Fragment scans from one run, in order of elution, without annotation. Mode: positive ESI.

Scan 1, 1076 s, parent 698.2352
++++, >50%: 145.0052; 140.8934
+++, 15-50%: 162.8471; 158.9166; 126.9590; 85.0108
++, 4-15%: 409.1416; 327.0181; 326.2308; 320.7619; 302.9725; 211.0575; 177.0663
+, <4%: 202.9896; 91.0268; 68.9813

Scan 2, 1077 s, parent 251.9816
++++, >50%: 135.9765
+++, 15-50%: 223.8536; 220.1219; 205.8943; 197.8917; 179.9943; 104.0241
++, 4-15%: 241.9429; 234.2319; 217.1357; 209.1378; 207.9586; 193.1811; 190.9757; 190.0145; 188.9590; 178.0050; 173.9720; 169.9109; 151.9387; 146.9247; 99.0006

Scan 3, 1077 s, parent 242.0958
++++, >50%: 226.9814; 167.9174
+++, 15-50%: 150.0147; 136.8915
++, 4-15%: 182.9977; 109.0945
+, <4%: 141.9894

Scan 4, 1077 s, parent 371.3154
++++, >50%: 147.0742; 129.0907; 110.9772; 101.0084
+++, 15-50%: 284.9528; 266.9606; 213.1581; 83.0106; 71.0411
++, 4-15%: 295.2952; 290.2326; 274.9151; 268.2101; 257.2362; 256.2046; 237.0565; 185.0552; 163.0081; 143.0471; 115.9767; 91.0113; 56.8941

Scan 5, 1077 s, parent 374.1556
++++, >50%: 180.9318; 69.9198
+++, 15-50%: 245.0759; 209.0269; 148.0031; 140.9711; 130.0547; 102.0206; 84.9245
++, 4-15%: 342.0990; 314.1128; 298.0991; 285.9171; 271.1660; 200.1103; 173.0550; 162.9966; 116.9835; 103.0410; 95.0785; 86.0143; 84.0560

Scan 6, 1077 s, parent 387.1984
++++, >50%: 272.1172
+++, 15-50%: 175.0734
++, 4-15%: 284.9332; 272.9039; 254.9830; 254.2044; 229.2528; 215.1084; 196.0124; 185.1306; 130.9879; 130.1310; 116.0296; 70.0870
+, <4%: 341.0287; 269.9874; 222.0941; 213.1242; 194.9061; 158.0100; 112.0481; 72.9486

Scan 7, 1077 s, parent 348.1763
++++, >50%: 187.1714
+++, 15-50%: 173.0881; 85.9536
++, 4-15%: 239.8961; 143.0200; 142.0275; 136.0806; 119.0059; 101.0757; 73.9494
+, <4%: 313.0664; 241.0880; 235.2639; 217.0145; 215.2030; 203.0616; 199.1198; 141.1691; 129.1674; 128.0720; 95.0084; 83.9295

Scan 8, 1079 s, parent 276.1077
++++, >50%: 137.9566
+++, 15-50%: 143.9326; 126.0279
++, 4-15%: 200.0505; 97.9599; 96.0369; 83.9694
+, <4%: 168.0432; 108.9237; 97.0088; 81.0705

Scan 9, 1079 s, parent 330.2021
++++, >50%: 187.0427; 95.0409
+++, 15-50%: 286.1088; 115.9663
++, 4-15%: 229.0695; 226.9971; 224.9480; 223.1258; 217.0480; 183.0315; 154.0174; 148.9827; 143.0083; 142.0448; 101.0197; 91.0071; 86.0323; 74.0335; 69.9868
+, <4%: 215.0574; 169.1062; 71.9696

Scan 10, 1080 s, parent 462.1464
++++, >50%: 358.9100; 340.9642
+++, 15-50%: 148.9791; 91.0240
++, 4-15%: 362.8044; 358.2441; 325.0233; 225.0831; 222.9974; 166.9828; 72.9392
+, <4%: 428.9804; 372.6957; 342.9686; 259.0566

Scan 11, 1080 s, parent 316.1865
++++, >50%: 173.1674; 116.0149
+++, 15-50%: 229.1868; 156.8714; 101.0915
++, 4-15%: 253.0296; 226.0616; 203.1773; 188.0541; 185.0591; 183.1326; 129.0307; 128.0627; 86.0327; 71.9080
+, <4%: 254.0992; 215.1824; 165.0622; 146.9756; 111.9765; 82.9219; 73.9477

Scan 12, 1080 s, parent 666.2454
++++, >50%: 144.9227
+++, 15-50%: 162.9371; 126.9649; 96.9652; 84.9515
++, 4-15%: 109.0006
+, <4%: 325.1052; 324.1733; 271.0362; 114.8938; 90.9270

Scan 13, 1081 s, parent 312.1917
++++, >50%: 213.0378
+++, 15-50%: 168.9959; 116.0647; 69.8851
++, 4-15%: 206.9955; 197.0206; 126.1197; 95.0005; 71.9302
+, <4%: 215.0820; 197.9879; 148.9695

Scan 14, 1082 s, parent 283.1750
++++, >50%: 88.9408
+++, 15-50%: 283.1745; 133.0051
++, 4-15%: 265.2500; 255.2861; 238.9969; 236.9808; 218.8820; 204.9508; 195.1838; 191.0458; 186.9325; 185.0754; 183.0072; 181.0030; 176.8240; 139.9495; 121.0587; 106.9821; 86.9552; 82.9443; 81.0438

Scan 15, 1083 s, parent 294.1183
++++, >50%: 137.9835
+++, 15-50%: 144.0102; 126.0432
++, 4-15%: 167.9648; 98.0222; 95.9827; 83.9881
+, <4%: 157.0659; 127.0251; 109.0588

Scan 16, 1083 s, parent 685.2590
++++, >50%: 144.8968; 126.9848
+++, 15-50%: 163.0775; 146.0214; 128.0561
++, 4-15%: 359.4201; 324.9957; 109.0936; 86.9705
+, <4%: 271.2067; 229.9474; 163.9314; 97.9159; 96.8777; 91.0696; 81.0209; 73.0071

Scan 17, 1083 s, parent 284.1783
++++, >50%: 223.8895
+++, 15-50%: 241.9055; 216.0322; 197.8906; 181.1227; 179.8988
++, 4-15%: 256.0835; 237.9116; 231.2761; 223.2393; 212.0243; 206.0273; 203.7823; 202.8553; 197.1206; 161.1627; 152.0182; 149.0294; 88.8971; 69.9125
+, <4%: 239.9702; 209.0010

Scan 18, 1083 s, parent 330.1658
++++, >50%: 187.0740; 95.0397
+++, 15-50%: 286.1154; 226.9884; 116.1325
++, 4-15%: 225.0390; 154.0567; 148.9968; 143.1237; 101.0322; 90.9564; 85.9919; 69.9681
+, <4%: 229.1622; 222.9726; 217.0746; 183.0925; 142.0250

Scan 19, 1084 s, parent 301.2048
++++, >50%: 88.9889
+++, 15-50%: 158.0585; 141.0810; 134.0370; 133.0214; 116.0437; 112.9634; 90.0106; 70.0019
++, 4-15%: 283.1188; 267.0811; 223.0947; 219.0499; 208.9341; 197.8585; 186.9840; 183.8369; 180.9993; 177.0908; 117.1148; 86.9990; 83.9641

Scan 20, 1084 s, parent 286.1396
++++, >50%: 111.9530
+++, 15-50%: 140.0090; 69.9034
++, 4-15%: 156.8985; 143.0039; 116.0830; 111.1324; 95.0468
+, <4%: 268.0716; 243.9356; 240.1180; 227.1270; 194.1180; 110.1144

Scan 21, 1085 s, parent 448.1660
++++, >50%: 144.8261; 85.0129
+++, 15-50%: 127.0725; 98.9748; 96.9958
++, 4-15%: 285.8159; 162.9301; 109.1480; 80.9195
+, <4%: 268.9005; 217.2218; 208.9772; 169.8602; 163.9103; 148.9417; 141.8954; 132.9246; 115.0930; 107.0451

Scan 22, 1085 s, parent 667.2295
++++, >50%: 144.9736; 127.0295; 84.9395
+++, 15-50%: 145.9367
++, 4-15%: 554.2750; 456.6741; 360.6885; 325.9736; 309.3794; 288.8233; 275.0269; 249.2307; 216.1584; 180.9494; 163.1541; 143.9609; 129.0019; 109.0008
+, <4%: 295.9079; 109.8562; 100.9111; 91.9181

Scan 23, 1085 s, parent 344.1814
++++, >50%: 229.0753; 185.0334; 69.9119
+++, 15-50%: 327.0204; 309.1536; 239.1637; 237.0406; 212.8172; 195.9702; 183.1118; 166.9270; 125.0899; 86.0480
++, 4-15%: 250.9744; 203.0678; 194.9232; 184.0045; 181.9036; 181.1214; 116.0051; 114.9974; 87.9656

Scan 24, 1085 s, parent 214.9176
++++, >50%: 198.0981; 197.0448; 182.8713; 150.8623; 138.8568; 133.0090; 74.0897
+++, 15-50%: 172.9696; 171.1452; 158.9298; 156.9781; 119.0299; 116.0663; 114.0142; 112.8920; 111.0914; 108.9598; 107.0366; 96.9935; 95.0017; 82.8939; 81.0039

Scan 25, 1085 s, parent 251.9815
++++, >50%: 136.0444
+++, 15-50%: 223.9845; 205.8783; 197.9727; 104.1003
++, 4-15%: 241.9629; 219.9566; 193.0132; 188.0174; 181.0005; 180.1060; 174.9937; 162.0669; 148.0034; 146.9503; 86.0775; 83.0623; 61.9691
+, <4%: 215.9868; 182.8557; 139.0214; 105.0632

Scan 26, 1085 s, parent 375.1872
++++, >50%: 201.0940; 146.9562; 130.0812
+++, 15-50%: 210.0229; 182.9348; 182.1015; 154.9643; 148.0356; 141.0409; 85.9118; 84.0312
++, 4-15%: 242.9797; 225.9716; 200.1961; 198.1158; 183.9863; 181.0721; 157.1002; 156.1017; 153.9850; 132.9628; 129.1267

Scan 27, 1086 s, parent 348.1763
++++, >50%: 187.1062
+++, 15-50%: 86.0453
++, 4-15%: 172.9836; 143.0324; 142.0271; 101.0397
+, <4%: 247.2261; 243.0115; 201.0005; 185.0565; 135.9943; 128.9362; 116.0935; 101.9761; 73.8852

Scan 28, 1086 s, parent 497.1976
++++, >50%: 137.9445
+++, 15-50%: 203.9377; 186.0763; 167.9649; 143.9794; 126.0250
++, 4-15%: 335.2046; 276.0982
+, <4%: 324.8593; 318.7938; 269.7508; 210.1882

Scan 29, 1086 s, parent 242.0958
++++, >50%: 227.0055; 167.9068
+++, 15-50%: 149.9595; 136.9075
++, 4-15%: 224.0879; 210.0315; 195.9518; 184.0880; 183.0293; 109.0546
+, <4%: 206.9474; 182.1217; 180.9876; 179.1052; 178.1067; 176.1626; 170.0695; 163.0052; 155.9973; 147.1785; 120.9557; 109.9697

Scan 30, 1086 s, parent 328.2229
++++, >50%: 215.1813
+++, 15-50%: 69.9096
++, 4-15%: 225.2831; 211.2242; 169.1158; 86.0331
+, <4%: 299.9605; 269.1643; 214.0377; 205.0923; 197.9047; 185.0645; 182.9770; 155.8611; 152.9878; 141.9853; 110.0968; 98.8545; 70.8928

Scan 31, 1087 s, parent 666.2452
++++, >50%: 144.9326; 84.9471
+++, 15-50%: 127.0437
++, 4-15%: 325.0910; 162.9881; 108.9733; 96.9666
+, <4%: 347.8683; 270.8435; 219.0154; 162.1552; 68.9903

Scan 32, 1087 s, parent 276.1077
++++, >50%: 137.9812
+++, 15-50%: 143.9718; 126.0243
++, 4-15%: 199.9913; 95.9122; 83.8765
+, <4%: 213.9919; 186.2134; 170.9558; 167.9183; 167.1737; 140.9691; 109.0147; 98.0449; 97.0473; 87.9633

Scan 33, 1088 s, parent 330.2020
++++, >50%: 94.9519
+++, 15-50%: 286.2231; 227.0035; 187.0501; 116.0617
++, 4-15%: 154.0647; 101.1047; 69.9789
+, <4%: 224.9367; 223.0963; 148.9431; 143.0385; 91.0420; 86.0347; 73.8870

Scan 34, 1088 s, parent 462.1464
++++, >50%: 358.8353; 340.9749
+++, 15-50%: 148.9453; 90.8703
++, 4-15%: 429.3132; 373.1332; 343.0007; 324.9621; 224.9269; 222.9240; 167.0154; 72.9764
+, <4%: 361.3729; 335.9485; 284.9810

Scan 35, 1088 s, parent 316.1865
++++, >50%: 229.0331; 173.0912; 156.9849
+++, 15-50%: 115.9370
++, 4-15%: 298.8772; 281.1309; 270.1650; 225.0864; 215.0123; 210.2602; 188.0846; 185.0918; 182.9862; 156.0238; 129.1243; 128.0847; 126.0406; 85.9436; 84.1062; 83.0651; 74.0903; 72.0340

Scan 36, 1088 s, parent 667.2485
++++, >50%: 144.9678; 84.8881
+++, 15-50%: 146.1097; 128.0727; 126.9868
++, 4-15%: 367.8540; 306.8419; 298.9337; 268.9676; 239.8459; 205.2553; 163.8933; 96.8935
+, <4%: 281.9205; 170.8494; 108.9722

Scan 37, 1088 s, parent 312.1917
++++, >50%: 213.0237
+++, 15-50%: 116.0334
++, 4-15%: 198.0992; 196.9020; 168.9954; 94.8852; 71.9681
+, <4%: 294.1039; 207.9154; 207.0249; 190.8526; 152.9556; 139.0871; 108.9474; 98.0021

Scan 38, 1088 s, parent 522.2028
++++, >50%: 162.8910; 144.9974; 126.8471; 84.9508
+++, 15-50%: 96.9632; 90.9523
++, 4-15%: 419.1612; 418.4521; 401.0520; 338.3480; 310.0879; 162.1621; 138.1270; 115.0058; 108.8477; 68.9304
+, <4%: 327.7017; 277.7446; 271.0378; 239.0681; 229.2850; 213.1280

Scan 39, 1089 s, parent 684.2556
++++, >50%: 144.8614
+++, 15-50%: 162.9784; 126.9399; 84.9175
++, 4-15%: 109.0027; 96.8985; 90.9886
+, <4%: 358.9027; 325.0157; 98.9688

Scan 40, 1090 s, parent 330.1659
++++, >50%: 94.9630
+++, 15-50%: 286.1276; 226.9727; 187.0515; 116.0918
++, 4-15%: 224.9135; 154.0752; 148.9643; 91.1287
+, <4%: 229.1428; 223.0220; 143.1295; 142.0642; 101.0320; 85.9465; 69.9760

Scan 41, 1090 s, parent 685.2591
++++, >50%: 145.9541; 145.0019; 126.9295; 84.9136
+++, 15-50%: 163.0137; 127.9943; 96.9566
++, 4-15%: 569.6132; 469.2570; 327.9658; 326.3406; 316.1266; 306.8475; 299.7608; 284.9548; 187.2191; 164.0959; 103.1020; 91.0197; 85.9515
+, <4%: 325.0336; 286.0784

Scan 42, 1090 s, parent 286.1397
++++, >50%: 112.0254
+++, 15-50%: 140.0063; 69.9347
++, 4-15%: 142.9978; 115.9023; 95.0618
+, <4%: 240.2864; 156.8414; 139.0000; 84.0247

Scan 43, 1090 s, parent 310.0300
++++, >50%: 213.1020; 198.0078; 94.8727
+++, 15-50%: 292.0295; 188.8928; 138.8393; 69.9165; 59.9624
++, 4-15%: 273.7842; 232.9478; 204.9316; 195.2466; 120.9033; 116.0538; 110.9993; 108.9996; 98.0657; 59.0247; 57.9739
+, <4%: 168.0231; 154.0878; 125.9828

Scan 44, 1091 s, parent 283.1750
++++, >50%: 237.0358; 218.8960; 190.9984; 175.0017; 96.9743; 94.9284; 93.0141
+++, 15-50%: 265.0353; 239.2591; 232.9671; 225.0274; 223.7585; 223.0979; 209.1089; 207.7894; 204.9357; 193.1407; 179.1329; 173.0988; 159.0065; 134.9633; 82.9352

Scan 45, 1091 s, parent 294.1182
++++, >50%: 138.0028
+++, 15-50%: 143.9847
++, 4-15%: 156.9754; 126.0216; 83.9871
+, <4%: 234.0300; 167.9687; 166.9896; 161.0021; 127.0746; 109.1123; 97.8791; 95.9072

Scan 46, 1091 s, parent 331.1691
++++, >50%: 287.1913; 96.0202; 94.9973
+++, 15-50%: 228.0729; 227.0509; 209.0378; 188.0346; 187.0885; 186.0402; 169.0788; 141.1136; 116.0011; 72.0620
++, 4-15%: 313.0851; 224.9996; 224.0660; 214.1006; 127.0454; 117.0830; 114.0135; 90.8648; 86.0000

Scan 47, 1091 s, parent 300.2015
++++, >50%: 88.9234
+++, 15-50%: 197.0284; 183.1013; 177.1505; 156.8764; 132.9846; 116.0285; 86.1000; 68.9528
++, 4-15%: 282.1282; 265.2243; 254.2011; 229.1015; 201.2489; 154.9657; 154.1098; 148.9957; 125.1567; 121.1160; 88.0756; 83.9491; 56.9049

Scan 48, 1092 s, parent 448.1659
++++, >50%: 144.8426; 84.9464
+++, 15-50%: 126.9368; 96.8968
++, 4-15%: 162.9861; 108.9257; 106.9246; 98.8941; 90.9600
+, <4%: 180.0586; 68.9459

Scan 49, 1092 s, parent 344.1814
++++, >50%: 229.0642; 185.0942; 69.8808
+++, 15-50%: 327.1047; 309.1497; 239.1313; 213.0875; 183.0874; 85.9481
++, 4-15%: 267.1852; 263.0710; 231.0676; 201.1497; 196.0232; 195.0269; 184.0521; 182.0975; 167.9893; 167.0953; 125.0816; 115.9656; 88.0510

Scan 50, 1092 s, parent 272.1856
++++, >50%: 123.0515; 58.0201
+++, 15-50%: 139.9790; 115.0187; 84.0951; 80.9656
++, 4-15%: 255.1812; 254.1204; 226.2475; 168.0602; 166.0424; 144.0468; 135.0626; 132.8949; 109.1506; 107.0978; 97.0423; 94.9844; 70.8883; 68.9843; 56.9876
+, <4%: 227.9899

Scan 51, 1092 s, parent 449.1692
++++, >50%: 145.9454; 144.8745; 84.9245
+++, 15-50%: 128.0550; 126.9988; 96.9786
++, 4-15%: 213.0562; 180.9212; 167.9229; 163.9117; 163.0231; 109.9526; 109.0716; 106.9350; 98.9409; 97.9704; 90.9873; 72.8774; 60.8931
+, <4%: 209.1064; 162.1908; 69.9539

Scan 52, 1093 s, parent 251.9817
++++, >50%: 136.0061
+++, 15-50%: 233.9774; 223.8858; 216.0045; 206.0541; 197.9519; 180.0458; 104.0187
++, 4-15%: 241.9853; 238.0591; 235.2122; 193.2348; 191.9362; 191.1331; 190.0501; 177.0148; 170.9077; 160.0256; 142.8807; 132.0190; 116.9648; 102.9486

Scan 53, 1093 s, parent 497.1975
++++, >50%: 204.0756; 167.9955; 138.0101; 126.0289
+++, 15-50%: 185.9956; 144.0501
++, 4-15%: 381.6918; 276.1905; 258.0650; 139.9697
+, <4%: 420.4301; 329.0504; 312.0245; 269.0100; 264.0943; 234.0207; 212.8300; 188.1288; 175.1038; 156.9471; 109.1256; 83.9357

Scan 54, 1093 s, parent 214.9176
++++, >50%: 183.0326; 168.8596; 137.0354; 123.0737; 94.9969
+++, 15-50%: 201.0112; 198.0898; 196.9604; 180.0314; 155.0227; 151.1071; 139.0101; 135.0839; 116.0693; 111.8636; 109.0716; 106.9012; 96.9672; 85.0308; 82.9249; 80.9863; 74.0899

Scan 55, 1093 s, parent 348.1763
++++, >50%: 187.0724
+++, 15-50%: 100.9577; 86.0022
++, 4-15%: 143.0866; 142.0458; 74.0076
+, <4%: 313.0889; 295.0729; 214.9544; 205.1173; 201.0581; 184.9327; 173.1864; 169.0654; 136.0089; 131.9372; 128.1300; 126.0293; 71.9179

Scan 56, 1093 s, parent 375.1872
++++, >50%: 182.9809; 181.9550
+++, 15-50%: 210.0275; 201.1261; 200.1037; 155.0379; 147.9461; 147.0723; 141.9017; 141.0091; 129.9477; 102.0448; 83.9382; 71.9485; 69.9714
++, 4-15%: 357.0770; 274.0612; 243.9825; 211.0108; 143.0657; 126.9673; 84.9716

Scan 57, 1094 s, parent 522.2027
++++, >50%: 144.9790; 126.9458; 90.8989; 84.9417
+++, 15-50%: 162.9589; 97.0079
++, 4-15%: 419.0352; 229.1688; 162.1800; 144.0947; 60.9290
+, <4%: 401.0960; 344.8964; 332.1365; 307.1255; 213.1853; 169.0152; 137.9839; 68.9313

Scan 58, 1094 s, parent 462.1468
++++, >50%: 358.8654; 340.9396
+++, 15-50%: 324.9504; 148.9715
++, 4-15%: 429.0918; 342.6823; 224.9252; 222.9629; 166.9168; 91.0530
+, <4%: 361.8853

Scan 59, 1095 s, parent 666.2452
++++, >50%: 144.9206
+++, 15-50%: 382.2336; 127.0217; 84.9971
++, 4-15%: 472.0000; 447.1987; 401.0460; 288.9963; 287.2299; 267.1413; 265.9881; 208.8920; 108.9448
+, <4%: 297.8539

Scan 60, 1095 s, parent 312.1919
++++, >50%: 213.0821; 69.9660
+++, 15-50%: 169.0133; 115.9856
++, 4-15%: 208.0403; 198.1284; 125.9793; 98.0051; 71.9735
+, <4%: 268.9744; 259.2227; 251.2634; 197.1326; 180.0625; 165.0642; 154.0980; 139.9671; 94.9623; 83.0319

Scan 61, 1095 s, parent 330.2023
++++, >50%: 187.0494; 94.9487
+++, 15-50%: 286.0857; 227.1292; 115.9610
++, 4-15%: 224.9416; 222.9353; 148.8862; 101.0691; 91.0204; 86.0461; 69.9014
+, <4%: 170.1049; 169.0524; 154.0703; 143.0587; 142.1529; 126.9711; 110.9913; 73.9902

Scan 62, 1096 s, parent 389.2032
++++, >50%: 215.0574; 197.0325; 146.9924; 130.0263
+++, 15-50%: 128.9732; 101.9822; 85.9346; 83.9826; 70.0198
++, 4-15%: 245.1611; 227.9429; 227.0229; 216.9911; 199.2127; 188.0670; 176.9949; 173.0624; 170.1234; 160.0044; 116.0077; 101.0016; 73.9487

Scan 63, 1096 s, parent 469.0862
++++, >50%: 294.9196
+++, 15-50%: 336.9314; 276.9725
++, 4-15%: 339.0346; 323.7653; 313.0964; 256.1047; 238.8370; 226.9934; 202.9960; 174.9830
+, <4%: 436.8868; 423.9297; 381.0798; 288.3394; 283.0846; 271.0193; 269.1096; 228.2677; 219.0303; 217.0551; 193.0811

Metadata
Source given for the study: grassland soil
Instrument: Orbitrap Fusion
Study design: Water extract of grassland soil from a prairie biological station was analysed by LC-MS as a tutorial dataset.
Preparation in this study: Soil extracted with water; analysed by LC-MS on an Orbitrap Fusion.
Extract: water
Method: Orbitrap Fusion
Material: soil
Setting: prairie grassland
Title: Konza Prairie soil LCMS analysis
Keywords: soil, metals, grassland
MassIVE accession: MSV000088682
